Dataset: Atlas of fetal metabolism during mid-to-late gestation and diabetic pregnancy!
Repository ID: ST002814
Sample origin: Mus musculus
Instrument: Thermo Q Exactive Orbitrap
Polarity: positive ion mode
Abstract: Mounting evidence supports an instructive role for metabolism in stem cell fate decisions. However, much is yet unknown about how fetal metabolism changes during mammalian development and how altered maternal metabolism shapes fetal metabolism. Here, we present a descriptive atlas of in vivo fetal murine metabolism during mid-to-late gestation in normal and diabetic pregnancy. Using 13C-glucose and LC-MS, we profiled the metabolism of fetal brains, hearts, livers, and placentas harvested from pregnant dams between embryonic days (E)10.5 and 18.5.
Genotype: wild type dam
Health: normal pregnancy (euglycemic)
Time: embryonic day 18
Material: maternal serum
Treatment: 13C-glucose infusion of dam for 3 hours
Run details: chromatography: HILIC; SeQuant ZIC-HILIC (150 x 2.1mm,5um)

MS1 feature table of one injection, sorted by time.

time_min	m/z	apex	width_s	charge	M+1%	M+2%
6.18	182.0541	7.3e4	32	-	-	-
6.18	162.0215	6.6e4	94	-	-	-
6.18	873.4279	5.7e4	50	2	87	-
6.18	872.1250	5.0e4	19	1	33	77
6.18	175.0572	4.8e4	29	-	-	-
6.18	182.1096	4.2e4	16	-	-	-
6.18	874.9310	3.9e4	32	2	142	-
6.18	206.0441	2.8e4	45	-	-	-
6.23	970.1414	2.5e5	29	3	175	-
6.23	970.9195	1.8e5	45	1	42	28
6.23	163.1091	1.5e5	26	-	-	-
6.23	188.0345	1.3e5	23	-	-	-
6.23	161.1298	9.3e4	26	-	-	-
6.23	876.2320	8.7e4	35	2	70	-
6.23	971.5889	8.2e4	42	3	90	-
6.23	972.8125	5.7e4	29	1	62	-
6.23	875.3316	5.3e4	26	-	-	-
6.23	873.7268	5.2e4	35	1	67	-
6.23	213.0839	5.1e4	23	-	-	-
6.23	973.4780	4.5e4	32	-	-	-
6.23	348.1750	4.3e4	23	-	-	-
6.23	102.0914	3.5e4	119	-	-	-
6.23	155.1538	3.0e4	35	-	-	-
6.23	365.1727	3.0e4	13	-	-	-
6.23	173.0550	2.4e4	13	-	-	-
6.23	116.1432	2.1e4	64	-	-	-
6.23	149.0259	1.8e4	16	-	-	-
6.23	434.0368	1.4e4	19	-	-	-
6.23	225.1204	1.4e4	13	-	-	-
6.28	160.1538	2.7e5	23	1	9	-
6.28	162.1188	2.5e5	29	-	-	-
6.28	971.0309	1.5e5	35	1	37	30
6.28	162.1174	1.4e5	29	-	-	-
6.28	971.2544	1.3e5	35	-	-	-
6.28	876.3330	1.1e5	26	-	-	-
6.28	971.4771	7.4e4	48	3	107	-
6.28	162.0956	6.2e4	44	-	-	-
6.28	875.6327	5.8e4	23	-	-	-
6.28	213.0628	4.7e4	23	-	-	-
6.28	445.1630	4.6e4	42	-	-	-
6.28	873.8287	4.5e4	51	2	114	-
6.28	877.1352	3.5e4	22	-	-	-
6.28	969.8113	3.4e4	38	-	-	-
6.28	107.8298	2.5e4	32	-	-	-
6.28	224.1850	2.4e4	34	-	-	-
6.28	377.1394	2.3e4	13	-	-	-
6.28	212.1373	2.3e4	39	-	-	-
6.28	107.8175	2.0e4	26	-	-	-
6.28	107.8422	1.7e4	32	-	-	-
6.34	144.1014	1.9e5	26	-	-	-
6.34	968.6935	1.5e5	35	1	25	-
6.34	247.1278	1.5e5	29	1	12	-
6.34	971.1426	1.0e5	48	1	68	34
6.34	876.0333	8.7e4	23	2	76	-
6.34	873.6283	6.4e4	23	-	-	-
6.34	236.0720	4.1e4	57	-	-	-
6.34	386.1938	4.1e4	19	-	-	-
6.34	969.1382	3.8e4	48	-	-	-
6.34	261.1199	3.5e4	42	-	-	-
6.34	973.3666	2.7e4	44	-	-	-
6.34	169.1217	2.7e4	32	-	-	-
6.34	150.0757	2.4e4	35	-	-	-
6.34	344.1327	2.4e4	16	-	-	-
6.34	244.0783	2.2e4	45	-	-	-
6.40	212.1254	9.0e4	42	-	-	-
6.40	873.5265	5.0e4	26	2	97	-
6.40	276.1430	4.6e4	25	-	-	-
6.40	876.8332	4.2e4	29	-	-	-
6.40	175.0811	3.0e4	19	-	-	-
6.40	176.1043	2.9e4	16	-	-	-
6.40	190.1179	2.9e4	19	-	-	-
6.40	329.0942	2.4e4	19	-	-	-
6.40	170.0417	2.1e4	13	-	-	-
6.40	260.0732	2.0e4	16	-	-	-
6.45	147.0218	1.1e5	31	-	-	-
6.45	158.1172	7.9e4	35	-	-	-
6.45	876.1331	6.1e4	29	2	84	-
6.45	874.4322	5.1e4	44	-	-	-
6.45	875.2311	5.0e4	26	2	148	-
6.45	129.0656	3.9e4	40	-	-	-
6.45	175.1681	3.4e4	26	-	-	-
6.45	133.0968	2.9e4	22	-	-	-
6.45	112.0756	2.5e4	44	-	-	-
6.45	171.1372	2.4e4	97	-	-	-
6.50	342.2009	3.1e4	19	-	-	-
6.50	973.7024	2.9e4	29	-	-	-
6.50	419.1367	2.8e4	13	-	-	-
6.55	315.1570	1.9e5	35	-	-	-
6.55	262.1276	3.8e4	18	-	-	-
6.55	149.1280	3.1e4	19	-	-	-
6.55	175.0834	2.1e4	19	-	-	-
6.61	757.0131	6.6e4	18	-	-	-
6.61	174.0326	5.5e4	62	-	-	-
6.61	185.0551	5.2e4	18	-	-	-
6.61	755.0147	4.1e4	12	-	-	-
6.66	148.0600	2.2e5	34	-	-	-
6.66	199.0359	1.5e5	21	-	-	-
6.66	313.9819	1.4e5	15	-	-	-
6.66	127.0498	1.2e5	21	-	-	-
6.66	256.1644	1.1e5	50	-	-	-
6.66	205.0677	8.5e4	28	-	-	-
6.66	363.0643	7.2e4	12	-	-	-
6.66	240.1415	6.7e4	62	-	-	-
6.66	247.0569	6.6e4	22	-	-	-
6.66	168.0762	6.0e4	18	-	-	-
6.66	318.9374	5.8e4	15	-	-	-
6.66	212.0503	5.4e4	34	-	-	-
6.66	759.0101	5.2e4	15	-	-	-
6.66	334.1382	4.6e4	15	-	-	-
6.66	220.0809	4.6e4	12	-	-	-
6.66	315.0785	4.4e4	28	-	-	-
6.66	718.0191	4.2e4	18	-	-	-
6.66	216.0624	3.3e4	12	-	-	-
6.66	244.1170	3.2e4	31	-	-	-
6.71	76.0397	1.2e5	24	-	-	-
6.71	176.1275	1.1e5	24	-	-	-
6.71	413.0955	6.5e4	24	-	-	-
6.71	212.0532	6.1e4	27	-	-	-
6.71	124.8971	5.9e4	15	-	-	-
6.71	126.8950	5.5e4	15	-	-	-
6.71	189.1060	5.1e4	12	-	-	-
6.71	248.1118	4.5e4	18	-	-	-
6.71	212.1385	4.0e4	37	-	-	-
6.71	349.1163	3.7e4	27	-	-	-
6.71	190.0492	3.6e4	31	-	-	-
6.76	120.0790	2.9e5	9	-	-	-
6.76	285.1272	2.7e5	18	1	20	-
6.76	116.0454	1.9e5	12	-	-	-
6.76	301.0732	1.4e5	15	-	-	-
6.76	200.1120	1.4e5	15	-	-	-
6.76	202.0678	1.2e5	24	-	-	-
6.76	264.1073	1.1e5	24	-	-	-
6.76	287.1340	1.0e5	15	-	-	-
6.76	198.0640	9.5e4	21	-	-	-
6.76	166.0696	9.2e4	12	-	-	-
6.76	228.1071	8.8e4	18	-	-	-
6.76	256.1016	8.6e4	15	-	-	-
6.76	181.0701	7.4e4	12	-	-	-
6.76	204.0859	6.9e4	18	-	-	-
6.76	146.0595	6.9e4	12	-	-	-
6.76	135.0842	6.6e4	24	-	-	-
6.76	212.1348	6.3e4	27	-	-	-
6.76	350.1002	6.1e4	21	-	-	-
6.76	285.0457	6.0e4	15	-	-	-
6.76	448.0486	5.1e4	12	-	-	-
6.76	210.0604	4.8e4	12	-	-	-
6.76	554.0542	3.6e4	12	-	-	-
6.76	136.0423	3.4e4	28	-	-	-
6.76	261.1371	3.2e4	15	-	-	-
6.76	238.0912	3.2e4	15	-	-	-
6.76	282.1688	2.9e4	12	-	-	-
6.76	208.0882	2.5e4	12	-	-	-
6.81	258.1268	2.8e5	18	-	-	-
6.81	162.0755	2.4e5	37	1	12	-
6.81	212.0117	2.3e5	31	-	-	-
6.81	255.1168	2.2e5	18	1	21	19
6.81	212.0634	2.2e5	15	-	-	-
6.81	308.0896	2.1e5	43	-	-	-
6.81	707.0727	2.0e5	15	-	-	-
6.81	310.1117	1.9e5	12	-	-	-
6.81	164.0288	1.9e5	12	-	-	-
6.81	338.0485	1.8e5	15	-	-	-
6.81	212.1114	1.8e5	18	-	-	-
6.81	340.0459	1.5e5	15	-	-	-
6.81	183.0961	1.5e5	18	-	-	-
6.81	224.0937	1.2e5	12	-	-	-
6.81	120.0823	1.2e5	18	-	-	-
6.81	721.0520	1.1e5	15	-	-	-
6.81	127.0387	1.1e5	15	-	-	-
6.81	193.0942	1.1e5	27	-	-	-
6.81	212.1787	1.0e5	30	-	-	-
6.81	339.0756	9.8e4	15	-	-	-
6.81	229.1116	9.7e4	15	-	-	-
6.81	284.9380	9.6e4	18	-	-	-
6.81	203.0144	9.2e4	24	-	-	-
6.81	282.9403	9.2e4	18	-	-	-
6.81	85.0288	9.0e4	15	-	-	-
6.81	79.2288	8.8e4	12	-	-	-
6.81	336.0516	8.7e4	15	-	-	-
6.81	446.0516	8.5e4	15	-	-	-
6.81	197.0066	8.5e4	18	-	-	-
6.81	240.1176	8.0e4	12	-	-	-
6.81	177.0429	7.9e4	15	-	-	-
6.81	444.0548	7.4e4	15	-	-	-
6.81	179.0400	7.1e4	15	-	-	-
6.81	169.0797	7.1e4	12	-	-	-
6.81	669.1772	6.9e4	27	1	42	-
6.81	342.0430	6.9e4	15	-	-	-
6.81	144.0650	6.7e4	49	-	-	-
6.81	79.0069	6.6e4	12	-	-	-
6.81	79.4507	6.2e4	15	-	-	-
6.81	499.0549	6.1e4	15	-	-	-
6.81	440.9831	6.0e4	12	-	-	-
6.81	442.9812	5.0e4	12	-	-	-
6.81	199.0926	4.7e4	12	-	-	-
6.81	501.0515	4.5e4	12	-	-	-
6.81	383.2159	4.4e4	109	-	-	-
6.86	179.0544	2.2e5	12	-	-	-
6.86	307.0249	2.1e5	28	1	16	-
6.86	121.0625	1.9e5	21	-	-	-
